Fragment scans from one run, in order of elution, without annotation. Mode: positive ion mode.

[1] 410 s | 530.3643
- Vs [50-100%]: 530.3643
- M [4-15%]: 529.3480

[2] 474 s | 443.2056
- Vs [50-100%]: 443.2061
- S [15-50%]: 142.9392
- M [4-15%]: 363.2480

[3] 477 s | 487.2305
- Vs [50-100%]: 487.2309
- M [4-15%]: 142.9386	365.1439	367.2792	383.1564	401.1662	407.2744	419.1813	437.1857
- W [0-4%]: 368.3057

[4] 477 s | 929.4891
- Vs [50-100%]: 385.2924
- S [15-50%]: 386.2951	487.2300
- M [4-15%]: 387.2963	488.2337
- W [0-4%]: 465.2460

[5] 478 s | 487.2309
- Vs [50-100%]: 487.2306
- S [15-50%]: 142.9383
- M [4-15%]: 367.2782	407.2711	419.1783
- W [0-4%]: 383.1564	401.1682	437.1822

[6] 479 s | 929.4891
- Vs [50-100%]: 385.2915
- S [15-50%]: 386.2950	487.2296
- M [4-15%]: 387.2962	488.2312
- W [0-4%]: 489.2338	531.2483

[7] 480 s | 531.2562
- Vs [50-100%]: 531.2559
- S [15-50%]: 411.3062
- M [4-15%]: 142.9390	412.3111	451.3008	529.3121

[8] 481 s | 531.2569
- Vs [50-100%]: 531.2569
- M [4-15%]: 411.3080	451.2978

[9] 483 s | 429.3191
- Vs [50-100%]: 429.3195
- S [15-50%]: 310.3117
- W [0-4%]: 311.3156

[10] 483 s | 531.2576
- Vs [50-100%]: 531.2557
- M [4-15%]: 411.3087	451.2978
- W [0-4%]: 142.9401	239.0911

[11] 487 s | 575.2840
- Vs [50-100%]: 575.2828
- M [4-15%]: 455.3314	456.3395
- W [0-4%]: 495.3270

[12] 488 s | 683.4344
- Vs [50-100%]: 683.4347
- W [0-4%]: 597.3191

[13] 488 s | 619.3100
- Vs [50-100%]: 619.3105
- M [4-15%]: 499.3619
- W [0-4%]: 133.0863	617.3957

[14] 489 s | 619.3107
- Vs [50-100%]: 619.3102
- M [4-15%]: 499.3624
- W [0-4%]: 133.0848	500.3609

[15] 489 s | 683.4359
- Vs [50-100%]: 683.4360
- W [0-4%]: 390.2996

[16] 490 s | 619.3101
- Vs [50-100%]: 619.3097
- M [4-15%]: 499.3599
- W [0-4%]: 133.0855	247.2039	291.2363	500.3650	539.3511	540.0034

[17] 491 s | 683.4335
- Vs [50-100%]: 683.4316
- W [0-4%]: 390.2947

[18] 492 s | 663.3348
- Vs [50-100%]: 663.3345
- M [4-15%]: 543.3873
- W [0-4%]: 133.0863	544.3868	561.3939	562.3984	563.4103	583.3838

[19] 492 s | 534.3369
- Vs [50-100%]: 534.3367
- M [4-15%]: 133.0846	144.0745	333.1899	377.2144

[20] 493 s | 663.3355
- Vs [50-100%]: 663.3344
- M [4-15%]: 543.3838
- W [0-4%]: 133.0861	544.3931	545.3860	561.3978	562.4017	563.4036

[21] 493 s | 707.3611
- Vs [50-100%]: 707.3598
- W [0-4%]: 587.4156	588.4166	606.4273	607.4263

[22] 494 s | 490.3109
- Vs [50-100%]: 490.3100
- M [4-15%]: 133.0869	144.0755	377.2124	481.2539	487.2973

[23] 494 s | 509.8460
- Vs [50-100%]: 507.3287	508.3318
- M [4-15%]: 421.2180
- W [0-4%]: 144.0750	171.0653	289.1620	333.1870	381.1819

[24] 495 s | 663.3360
- Vs [50-100%]: 663.3344
- M [4-15%]: 543.3867
- W [0-4%]: 177.1140	184.0736	221.1447	371.1632	490.3066	544.3906	561.3947	563.4012

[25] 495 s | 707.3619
- Vs [50-100%]: 707.3615
- W [0-4%]: 587.4116	588.4248	605.4227	606.4250	607.4299	608.4329

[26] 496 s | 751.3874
- Vs [50-100%]: 751.3868
- M [4-15%]: 650.4505	651.4530
- W [0-4%]: 631.4347	649.4519

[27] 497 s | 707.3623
- Vs [50-100%]: 707.3613
- W [0-4%]: 133.0889	587.4136	605.4187	606.4272	607.4330	608.4158

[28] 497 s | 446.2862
- Vs [50-100%]: 446.2846
- S [15-50%]: 133.0862
- M [4-15%]: 444.3387

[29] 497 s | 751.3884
- Vs [50-100%]: 751.3881
- M [4-15%]: 650.4528	651.4617
- W [0-4%]: 133.0865	177.1092	631.4414	649.4442	652.4543

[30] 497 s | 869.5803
- Vs [50-100%]: 869.5804

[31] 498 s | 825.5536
- Vs [50-100%]: 825.5535
- W [0-4%]: 133.0887	184.0727	821.5998	822.6068

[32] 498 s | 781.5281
- Vs [50-100%]: 781.5269
- W [0-4%]: 133.0866	177.1127	184.0709

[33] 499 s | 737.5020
- Vs [50-100%]: 737.5011
- W [0-4%]: 133.0874

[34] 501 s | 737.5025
- Vs [50-100%]: 737.5012

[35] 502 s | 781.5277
- Vs [50-100%]: 781.5285
- M [4-15%]: 184.0732

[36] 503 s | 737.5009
- Vs [50-100%]: 737.4993
- W [0-4%]: 283.2643

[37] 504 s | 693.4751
- Vs [50-100%]: 693.4737
- M [4-15%]: 184.0728
- W [0-4%]: 133.0869	283.2687

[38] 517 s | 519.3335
- Vs [50-100%]: 519.3324
- M [4-15%]: 133.0846	144.0797	177.1162	282.2842	474.1796

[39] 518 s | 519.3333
- Vs [50-100%]: 519.3331
- S [15-50%]: 282.2794
- M [4-15%]: 133.0839	177.1123	333.1878	443.3365	517.3784

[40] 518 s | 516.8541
- Vs [50-100%]: 177.1114	282.2802	289.1585
- S [15-50%]: 133.0869

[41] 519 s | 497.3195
- Vs [50-100%]: 497.3185
- M [4-15%]: 133.0843	144.0796	177.1146	289.1631	333.1933

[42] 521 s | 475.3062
- Vs [50-100%]: 475.3069
- S [15-50%]: 282.2793
- M [4-15%]: 133.0871	166.0925	175.0251	177.1119	189.0410	289.1648	333.1827	472.3029

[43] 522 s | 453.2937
- Vs [50-100%]: 453.2929
- M [4-15%]: 144.0745	177.1123	289.1581	377.2160

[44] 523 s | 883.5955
- Vs [50-100%]: 883.5942

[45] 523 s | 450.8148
- Vs [50-100%]: 133.0839	144.0799	289.1624	333.1867	377.2122

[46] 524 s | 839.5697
- Vs [50-100%]: 839.5694
- W [0-4%]: 133.0891	177.1100

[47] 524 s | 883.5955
- Vs [50-100%]: 883.5970

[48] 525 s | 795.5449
- Vs [50-100%]: 795.5435
- W [0-4%]: 177.1076	425.2102	791.5894

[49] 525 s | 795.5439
- Vs [50-100%]: 795.5432
- W [0-4%]: 133.0870	177.1108	425.2156

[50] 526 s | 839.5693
- Vs [50-100%]: 839.5695
- W [0-4%]: 177.1097

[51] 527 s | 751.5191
- Vs [50-100%]: 751.5175
- W [0-4%]: 750.5638

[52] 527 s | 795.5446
- Vs [50-100%]: 795.5439
- W [0-4%]: 791.5725

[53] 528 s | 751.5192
- Vs [50-100%]: 751.5181
- W [0-4%]: 750.5535	751.3501

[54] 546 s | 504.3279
- Vs [50-100%]: 504.3278
- M [4-15%]: 133.0873	177.1136	377.2147
- W [0-4%]: 144.0791	333.1915	501.3204

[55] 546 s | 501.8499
- Vs [50-100%]: 133.0874	144.0764	177.1122	333.1920
- S [15-50%]: 166.0898	377.2112

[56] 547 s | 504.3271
- Vs [50-100%]: 504.3273
- M [4-15%]: 133.0868	188.1003	377.2104	463.2502

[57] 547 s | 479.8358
- Vs [50-100%]: 133.0864	333.1920	377.2080
- S [15-50%]: 144.0785	177.1115

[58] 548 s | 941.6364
- Vs [50-100%]: 941.6370

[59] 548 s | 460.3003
- Vs [50-100%]: 460.2998
- M [4-15%]: 133.0846	144.0771	221.1339

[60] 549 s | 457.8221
- Vs [50-100%]: 352.3539
- S [15-50%]: 133.0888	177.1104	353.3606	377.2148	437.2337
- M [4-15%]: 166.0909

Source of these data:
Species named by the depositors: Homo sapiens
Mass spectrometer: maXis
This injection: health: asthma; material: child mattress dust
Data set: Mattress Dust
